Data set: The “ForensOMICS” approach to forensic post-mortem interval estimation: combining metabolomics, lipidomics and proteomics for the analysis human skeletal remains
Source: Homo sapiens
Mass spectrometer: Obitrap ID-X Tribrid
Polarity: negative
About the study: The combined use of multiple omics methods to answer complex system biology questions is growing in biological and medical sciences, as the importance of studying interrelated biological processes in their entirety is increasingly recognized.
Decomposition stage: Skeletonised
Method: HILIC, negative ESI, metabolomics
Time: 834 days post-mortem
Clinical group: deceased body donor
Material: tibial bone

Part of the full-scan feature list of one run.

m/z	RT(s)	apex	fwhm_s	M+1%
956.490	378	3.5e4	7	-
849.628	378	1.9e5	9	54
1153.712	378	1.1e5	7	79
971.669	378	7.1e4	7	72
650.866	378	6.3e4	90	-
840.537	378	6.0e4	6	-
839.523	378	5.7e4	8	-
913.626	378	4.3e4	7	-
818.597	379	1.9e5	7	43
582.878	379	1.0e5	135	-
1144.687	379	8.8e4	6	72
762.527	379	7.4e4	7	51
800.582	379	5.8e4	7	-
718.853	379	4.6e4	59	-
1189.800	379	4.2e4	7	80
710.484	379	3.8e4	5	-
792.561	380	1.0e5	7	-
494.464	380	6.0e4	10	-
776.535	380	3.4e4	5	-
698.537	380	6.5e4	6	60
843.519	380	4.0e4	5	-
459.346	380	4.0e4	5	-
640.838	380	3.5e4	7	-
621.438	381	6.1e4	5	55
675.442	381	4.2e4	6	-
493.461	381	2.0e5	9	-
781.545	381	1.6e5	7	53
775.531	381	6.4e4	5	-
889.520	381	5.9e4	4	39
597.428	382	9.4e4	5	-
793.564	382	6.7e4	5	-
974.599	382	5.1e4	5	72
624.445	382	4.7e4	4	-
586.458	382	3.9e4	5	-
599.424	382	3.8e4	4	-
784.468	383	1.2e5	6	47
572.487	383	4.6e4	6	43
830.472	383	4.5e4	6	-
701.458	383	3.8e4	5	-
706.452	383	5.2e4	6	-
